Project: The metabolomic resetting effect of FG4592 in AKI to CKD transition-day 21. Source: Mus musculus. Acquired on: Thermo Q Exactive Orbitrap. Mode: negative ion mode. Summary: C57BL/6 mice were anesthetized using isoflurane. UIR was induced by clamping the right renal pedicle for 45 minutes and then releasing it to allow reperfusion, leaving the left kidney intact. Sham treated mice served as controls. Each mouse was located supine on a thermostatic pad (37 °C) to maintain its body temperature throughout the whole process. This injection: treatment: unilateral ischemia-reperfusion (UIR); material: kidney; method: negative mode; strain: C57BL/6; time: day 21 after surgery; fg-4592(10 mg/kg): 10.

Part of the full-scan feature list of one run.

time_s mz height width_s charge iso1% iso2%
31 181.071 5.4e6 5 1 6 -
31 130.086 2.4e6 7 - - -
31 116.070 1.2e6 7 - - -
31 114.055 9.6e5 4 - - -
33 134.893 3.3e6 8 - - -
33 101.023 2.7e6 16 - - -
33 82.953 1.9e6 4 - - -
33 164.071 1.0e6 5 - - -
33 84.950 9.1e5 4 - - -
35 111.019 1.7e6 21 1 5 -
35 149.046 9.5e5 26 1 7 -
40 134.893 1.8e6 5 - - -
41 272.884 1.5e6 33 - - -
41 116.927 2.2e6 33 - - -
41 103.039 1.4e6 11 - - -
41 128.034 2.4e6 14 1 6 -
43 89.023 1.4e6 10 - - -
44 134.893 1.6e6 1 - - -
45 134.893 1.6e6 2 - - -
46 89.023 1.5e6 2 - - -
47 128.034 2.3e6 5 - - -
47 134.893 1.6e6 5 - - -
50 134.894 1.2e6 2 - - -
50 128.034 2.2e6 2 - - -
50 101.023 1.1e6 6 - - -
53 89.023 1.6e6 2 - - -
55 128.034 2.2e6 3 - - -
55 89.023 1.7e6 3 - - -
58 128.034 2.1e6 4 - - -
58 134.893 1.4e6 4 - - -
59 194.905 8.3e6 33 - - -
59 195.905 1.4e6 33 1 8 -
65 320.063 2.7e6 3 1 11 2
68 191.019 5.2e7 5 1 7 1
68 111.007 1.4e6 5 1 7 -
68 273.002 1.1e6 7 - - -
71 173.008 1.8e6 6 1 8 -
71 129.018 1.3e6 6 - - -
73 133.013 5.3e7 6 1 5 1
73 194.927 5.1e7 6 - - -
73 115.002 6.1e6 6 1 5 -
73 196.923 4.7e6 6 - - -
73 98.954 3.6e6 6 - - -
73 322.078 2.1e6 6 - - -
73 89.023 1.9e6 22 - - -
73 420.046 1.5e6 6 - - -
73 311.002 9.3e5 6 1 8 -
74 96.968 8.9e6 6 - - -
74 259.023 6.0e6 6 1 6 -
74 356.990 3.2e6 4 - - -
74 103.039 1.9e6 45 - - -
74 398.017 1.5e6 4 - - -
74 161.045 1.3e6 10 - - -
76 110.984 9.5e6 6 - - -
76 194.937 6.8e6 6 - - -
76 300.049 3.2e6 6 - - -
76 171.005 1.6e6 6 - - -
77 194.946 8.1e7 6 - - -
77 96.968 8.0e7 7 - - -
77 176.935 4.2e7 6 - - -
77 292.924 1.6e7 6 - - -
77 298.070 2.2e6 7 - - -
77 196.894 1.9e6 6 - - -
77 339.037 1.7e6 6 - - -
79 132.029 9.9e7 7 1 4 -
79 244.023 9.0e6 5 - - -
79 250.057 6.2e6 5 - - -
79 241.060 5.8e6 5 - - -
79 289.116 2.8e6 5 - - -
79 280.068 1.9e6 7 - - -
79 258.039 1.5e6 5 - - -
79 505.989 1.4e6 7 - - -
79 88.039 1.4e6 7 - - -
79 333.060 1.4e6 4 - - -
79 183.007 9.8e5 5 - - -
79 190.017 9.3e5 7 - - -
80 146.045 2.0e8 5 1 6 1
80 193.035 6.3e7 6 1 7 2
80 128.034 2.5e7 6 1 5 1
80 300.040 1.6e7 5 1 9 5
80 140.011 1.3e7 5 - - -
80 294.084 8.3e6 6 - - -
80 160.060 3.5e6 5 - - -
80 302.065 3.1e6 6 - - -
80 280.036 3.1e6 5 - - -
80 228.064 2.6e6 4 - - -
80 102.055 2.1e6 5 - - -
80 115.002 2.0e6 7 - - -
80 387.118 1.9e6 6 - - -
80 101.023 1.8e6 22 - - -
80 87.007 1.7e6 4 - - -
80 323.078 1.5e6 7 - - -
80 321.094 1.5e6 6 - - -
80 105.018 1.4e6 4 - - -
80 397.080 1.2e6 4 - - -
80 425.082 1.1e6 5 - - -
81 195.050 3.1e8 5 1 7 1
81 165.039 1.1e8 5 1 6 1
81 135.029 3.5e7 5 1 4 1
81 308.099 2.0e7 7 1 13 -
81 324.094 1.6e7 5 1 11 -
81 147.029 1.6e7 5 1 6 -
81 253.057 1.3e7 5 - - -
81 168.042 1.3e7 5 - - -
81 218.035 9.5e6 5 - - -
81 209.030 7.4e6 5 - - -
81 264.073 4.7e6 5 1 8 -
81 278.089 4.7e6 5 - - -
81 132.945 3.4e6 5 - - -
81 220.032 3.4e6 5 - - -
81 253.050 3.3e6 5 - - -
81 399.096 3.2e6 5 - - -
81 175.024 3.2e6 7 - - -
81 229.012 3.1e6 5 - - -
81 251.052 3.0e6 5 1 28 -
81 113.023 2.2e6 5 - - -
81 131.034 1.8e6 8 - - -
81 177.040 1.6e6 5 - - -
81 111.007 1.5e6 5 - - -
81 112.039 1.3e6 8 - - -
81 176.056 1.3e6 5 - - -
81 158.045 1.3e6 6 - - -
81 387.079 1.0e6 5 - - -
81 413.034 9.3e5 6 - - -
81 245.077 9.1e5 10 - - -
83 191.019 2.5e7 7 1 8 2
83 134.893 1.6e7 7 - - -
83 129.018 1.4e7 7 1 6 -
83 295.007 4.8e6 5 1 15 -
83 245.043 4.7e6 5 - - -
83 149.044 4.6e6 5 - - -
83 163.024 3.7e6 5 - - -
83 161.008 1.7e6 5 - - -
83 145.013 1.5e6 5 - - -
83 235.057 1.5e6 4 - - -
83 117.018 1.4e6 8 - - -
83 103.002 1.3e6 4 - - -
83 307.115 1.1e6 8 - - -
83 174.946 1.1e6 4 - - -
83 151.025 1.1e6 12 - - -
83 190.071 1.0e6 5 - - -
83 99.007 1.0e6 7 - - -
84 239.017 1.4e7 5 - - -
84 267.012 4.6e6 5 - - -
84 124.990 3.9e6 5 - - -
84 241.012 1.1e6 6 - - -
84 152.995 1.0e6 5 - - -
84 172.061 9.9e5 6 - - -
84 120.011 9.4e5 4 - - -
85 215.032 3.1e7 4 - - -
85 217.029 9.7e6 4 - - -
85 146.982 2.9e6 4 - - -
85 266.089 1.5e6 5 - - -
86 89.023 2.1e8 5 1 3 1
86 124.006 1.9e8 5 1 2 5
86 225.061 4.3e7 5 1 7 2
86 104.034 2.3e7 5 1 3 -
86 269.088 1.9e7 5 - - -
86 157.011 1.5e7 6 1 3 -
86 172.022 4.9e6 4 1 6 -
86 199.033 1.4e6 4 - - -
86 243.060 1.0e6 5 - - -
86 102.955 9.8e5 9 - - -
86 236.077 9.6e5 9 - - -
86 292.987 9.2e5 7 - - -
87 191.994 1.9e7 5 - - -
87 118.050 1.8e7 5 1 5 -
87 145.061 1.8e7 5 1 5 -
87 186.038 1.2e7 5 - - -
87 286.061 9.9e6 5 - - -
87 213.049 7.0e6 5 - - -
87 327.970 3.6e6 5 - - -
87 259.983 3.4e6 4 - - -
87 343.944 1.9e6 4 - - -
87 395.958 1.9e6 5 - - -
87 207.968 1.7e6 4 - - -
87 156.027 1.7e6 6 - - -
87 354.048 1.4e6 4 - - -
87 281.037 1.2e6 4 - - -
87 130.050 1.2e6 7 - - -
87 193.990 9.9e5 4 - - -
89 196.022 6.6e6 4 - - -
89 145.097 3.5e6 11 1 6 -
89 298.115 2.1e6 5 - - -
89 254.026 1.4e6 5 - - -
89 322.014 1.2e6 5 - - -
90 112.984 7.2e7 8 1 2 1
90 179.055 2.2e7 9 1 6 1
90 248.961 1.9e7 7 1 4 -
90 180.972 1.3e7 7 1 4 -
90 332.923 1.1e7 7 1 6 6
90 316.948 1.1e7 7 1 6 -
90 400.910 6.4e6 7 1 7 7
90 468.898 4.7e6 7 - - -
90 101.023 4.3e6 9 1 3 -
90 384.936 4.1e6 6 - - -
90 161.045 3.7e6 5 1 6 -
90 552.860 3.6e6 7 - - -
90 181.071 2.7e6 6 1 9 -
90 536.885 2.7e6 6 - - -
